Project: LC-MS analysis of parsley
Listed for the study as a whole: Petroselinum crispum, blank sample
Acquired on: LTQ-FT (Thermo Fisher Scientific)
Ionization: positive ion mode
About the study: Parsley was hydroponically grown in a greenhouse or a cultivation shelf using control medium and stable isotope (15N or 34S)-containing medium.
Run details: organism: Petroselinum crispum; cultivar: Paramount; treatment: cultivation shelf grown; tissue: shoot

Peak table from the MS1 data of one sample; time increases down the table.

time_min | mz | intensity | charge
1.21 | 612.6518 | 1.2e3 | -
1.64 | 562.0744 | 8.7e2 | -
1.93 | 517.9687 | 9.0e2 | -
2.29 | 959.6862 | 1.5e3 | -
2.32 | 1120.6104 | 1.3e3 | -
3.28 | 520.4660 | 9.5e2 | -
3.51 | 747.0971 | 1.1e3 | -
3.71 | 517.7203 | 1.7e3 | -
3.71 | 747.0869 | 1.1e3 | -
4.17 | 560.3225 | 1.3e3 | -
4.17 | 967.4200 | 1.2e3 | -
4.17 | 1105.7389 | 1.1e3 | -
4.31 | 519.2177 | 1.1e3 | -
5.63 | 959.6767 | 1.1e4 | -
5.63 | 561.1959 | 8.6e3 | -
5.63 | 750.2064 | 7.4e3 | -
5.63 | 183.0861 | 6.6e3 | -
5.63 | 673.2242 | 5.4e3 | -
5.63 | 520.7162 | 4.9e3 | -
5.63 | 518.4646 | 3.9e3 | -
6.54 | 391.2835 | 1.2e4 | -
6.54 | 249.2057 | 1.1e4 | -
6.54 | 277.9646 | 6.2e3 | -
6.85 | 198.1850 | 1.4e4 | -
7.47 | 176.0132 | 6.9e3 | -
7.78 | 750.1988 | 6.1e3 | -
7.78 | 235.1696 | 3.0e3 | -
8.08 | 392.2858 | 3.8e3 | -
8.39 | 274.0062 | 5.4e3 | -
8.39 | 232.9800 | 4.1e3 | -
8.39 | 204.9668 | 2.9e3 | -
8.39 | 279.1594 | 2.5e3 | -
8.69 | 436.3407 | 9.2e3 | -
17.25 | 277.0679 | 1.3e4 | -
17.55 | 543.1078 | 1.5e4 | -
19.35 | 365.1063 | 1.0e4 | -
19.35 | 707.2157 | 8.5e3 | -
19.65 | 193.0706 | 1.2e4 | -
20.51 | 391.2833 | 1.2e4 | -
20.81 | 325.2104 | 1.2e4 | -
